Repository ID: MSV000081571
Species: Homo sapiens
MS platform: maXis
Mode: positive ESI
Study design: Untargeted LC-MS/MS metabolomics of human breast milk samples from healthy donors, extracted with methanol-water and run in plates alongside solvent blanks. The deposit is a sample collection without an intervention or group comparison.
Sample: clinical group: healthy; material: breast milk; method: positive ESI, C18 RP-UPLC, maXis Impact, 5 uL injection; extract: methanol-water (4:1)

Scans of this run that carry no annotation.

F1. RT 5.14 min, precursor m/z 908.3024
vs, 70-100% at m/z 226.1190.
s, 30-70% at m/z 183.1480.
m, 10-30% at m/z 198.1241 / 211.1418 / 197.1311 / 309.1534 / 110.0726 / 511.2899 / 228.1321 / 282.1801 / 226.1563 / 339.1962 / 323.1737 / 452.2268 / 487.2791 / 572.3205 / 243.1463 / 354.1780 / 115.0847 / 862.4756 / 436.2544 / 453.2884 / 707.4155 / 485.2463 / 666.3590 / 581.2713 / 199.1348 / 784.4424 / 129.1015 / 453.2360 / 437.2542 / 212.1415 / 268.1608.
w, 0-10% at m/z 339.2388 / 514.3052 / 379.1722.

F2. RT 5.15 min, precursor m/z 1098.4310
vs, 70-100% at m/z 226.1180.
s, 30-70% at m/z 211.1433 / 183.1468 / 436.2539.
m, 10-30% at m/z 323.1740 / 339.2047 / 511.2895 / 198.1225 / 624.3724 / 453.2420 / 327.1666 / 354.1775 / 527.3154 / 598.3008 / 470.2437 / 325.1852 / 663.4185 / 226.1538 / 697.3732 / 169.1299 / 227.1196 / 625.3729 / 252.1107 / 426.2357 / 257.1255 / 572.3184 / 552.3125 / 309.1534 / 729.4073 / 282.1803 / 507.2245 / 268.1649 / 721.4217 / 1059.6110 / 953.1932 / 862.4700.

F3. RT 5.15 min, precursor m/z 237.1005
vs, 70-100% at m/z 237.1007.
m, 10-30% at m/z 219.0900 / 183.0672.
w, 0-10% at m/z 201.0777 / 215.0214 / 220.0962 / 178.1225 / 178.0750 / 105.0385 / 148.0781 / 161.0125 / 199.1041 / 170.9387 / 185.0085 / 157.0162 / 187.0629 / 150.1297.

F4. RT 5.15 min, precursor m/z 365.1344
vs, 70-100% at m/z 237.1022.
m, 10-30% at m/z 238.1072 / 255.1146 / 201.0815.
w, 0-10% at m/z 220.0976 / 211.0673 / 245.0579 / 241.0929 / 267.1202 / 219.0898 / 239.1086 / 131.0069 / 179.9716 / 244.9330 / 197.9565 / 229.9688 / 284.9426 / 324.9221 / 363.1744 / 247.0470 / 311.0646 / 348.1046 / 129.0611 / 181.0081 / 248.0225 / 273.1063 / 288.9810 / 121.0177 / 198.0108 / 320.9453 / 105.0296.

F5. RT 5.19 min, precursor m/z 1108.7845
vs, 70-100% at m/z 226.1188.
s, 30-70% at m/z 183.1485 / 169.1355 / 268.1704 / 410.2404 / 436.2539 / 198.1251.
m, 10-30% at m/z 211.1404 / 624.3647 / 367.2363 / 323.1703 / 480.3126 / 598.2984 / 453.2471 / 197.1295 / 437.2574 / 115.0846 / 354.1799 / 666.3574 / 309.1550 / 327.1651 / 889.5453 / 470.2422 / 625.3658 / 199.1468 / 340.1919 / 905.4898 / 578.3000 / 776.4604 / 240.1754 / 473.2377 / 493.2747 / 226.1549 / 282.1805 / 110.0680 / 340.1618.

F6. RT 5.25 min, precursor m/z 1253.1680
vs, 70-100% at m/z 226.1189.
s, 30-70% at m/z 183.1496 / 211.1429 / 268.1650 / 436.2547 / 367.2319 / 511.2903 / 410.2380 / 169.1333.
m, 10-30% at m/z 824.4637 / 323.1728 / 437.2578 / 198.1242 / 549.3302 / 566.3229 / 197.1263 / 480.3143 / 227.1176 / 624.3741 / 411.2419 / 697.3690 / 825.4630 / 261.1215 / 465.2104 / 339.2117 / 340.1841 / 776.4606 / 344.1924 / 282.1815 / 322.1726 / 683.3806 / 987.5297 / 408.2627 / 806.4270 / 578.3027 / 550.3373.

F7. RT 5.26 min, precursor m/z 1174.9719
vs, 70-100% at m/z 226.1190.
s, 30-70% at m/z 211.1450 / 183.1491.
m, 10-30% at m/z 511.2863 / 268.1663 / 410.2388 / 436.2541 / 367.2366 / 323.1731 / 169.0962 / 453.2446 / 1143.6548 / 566.3282 / 169.1316 / 198.1224 / 339.2016 / 663.4199 / 987.5223 / 824.4637 / 572.3310 / 327.1679 / 677.4012 / 276.1335 / 905.4800 / 115.0850 / 1059.6301 / 825.4671 / 252.1107 / 1144.6666 / 388.1629 / 245.1335 / 598.2992 / 578.3124 / 636.3030.
w, 0-10% at m/z 480.3211 / 565.3105.

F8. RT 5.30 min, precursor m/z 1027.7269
vs, 70-100% at m/z 226.1183.
s, 30-70% at m/z 211.1446 / 183.1476 / 340.1626 / 436.2521.
m, 10-30% at m/z 453.2457 / 198.1234 / 323.1705 / 339.2010 / 511.2859 / 367.2289 / 473.2365 / 566.3303 / 327.1659 / 169.0976 / 697.3641 / 245.1285 / 410.2358 / 184.1524 / 624.3700 / 354.1765 / 227.1229 / 663.4174 / 521.2814 / 322.1729 / 257.1253 / 110.0703 / 604.3358 / 917.4530 / 550.3309 / 698.3757 / 598.3018 / 388.1627 / 228.1287 / 533.3120 / 721.4128.

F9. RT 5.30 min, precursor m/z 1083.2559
vs, 70-100% at m/z 226.1184.
s, 30-70% at m/z 183.1484 / 367.2304.
m, 10-30% at m/z 211.1423 / 354.1742 / 198.1251 / 436.2537 / 323.1702 / 624.3732 / 327.1680 / 437.2157 / 340.1633 / 453.2438 / 339.2026 / 520.2778 / 410.2376 / 169.0948 / 226.1526 / 578.2930 / 507.2259 / 268.1623 / 677.3768 / 776.4604.
w, 0-10% at m/z 318.1485 / 110.0692 / 473.2393 / 294.1818 / 777.4675 / 979.5009 / 422.2397 / 663.4154 / 889.5428 / 862.4822 / 396.2243 / 578.3312 / 572.3156.

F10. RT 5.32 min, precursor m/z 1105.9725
vs, 70-100% at m/z 226.1185.
s, 30-70% at m/z 211.1448 / 183.1482 / 436.2522 / 323.1699.
m, 10-30% at m/z 624.3696 / 453.2448 / 824.4622 / 198.1233 / 268.1650 / 354.1800 / 636.3008 / 212.1443 / 862.4739 / 227.1232 / 169.0952 / 825.4711 / 367.2371 / 115.0873 / 340.1625 / 1059.6123 / 197.1272 / 169.1355 / 473.2383 / 549.3407 / 410.2376 / 507.2238 / 511.2867 / 598.3019 / 470.2426 / 339.2000 / 677.4046 / 697.3688 / 305.1614 / 712.4000 / 422.2416.

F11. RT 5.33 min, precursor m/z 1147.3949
vs, 70-100% at m/z 226.1188.
s, 30-70% at m/z 183.1470.
m, 10-30% at m/z 211.1448 / 436.2517 / 354.1766 / 624.3704 / 268.1637 / 598.3047 / 339.2066 / 453.2444 / 721.4232 / 367.2393 / 663.4178 / 408.2547 / 339.2349 / 572.3282 / 356.1867 / 862.4724 / 280.1641 / 184.1521 / 340.1556 / 470.2367 / 1059.6141 / 169.0949 / 209.0904 / 198.1249 / 327.1665 / 473.2325 / 340.1860 / 566.3206 / 197.1289 / 200.1128 / 578.3051 / 905.4915 / 217.1309 / 310.2231.

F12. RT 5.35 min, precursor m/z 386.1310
vs, 70-100% at m/z 229.1071.
s, 30-70% at m/z 386.1303 / 230.1137 / 231.1231.
m, 10-30% at m/z 215.0976.
w, 0-10% at m/z 216.0963 / 293.0664 / 320.1472 / 106.0655 / 252.9513 / 134.0775 / 156.0166 / 255.9524 / 137.0621 / 278.9446 / 167.0247 / 104.0486 / 108.0603 / 282.0639 / 96.9921 / 189.0064 / 245.1108 / 305.1324 / 131.0657 / 91.0541 / 209.0667 / 125.0560 / 247.9365 / 251.0196 / 188.9718 / 355.9865 / 231.0198 / 235.0943 / 357.2420 / 133.0731 / 311.0759.
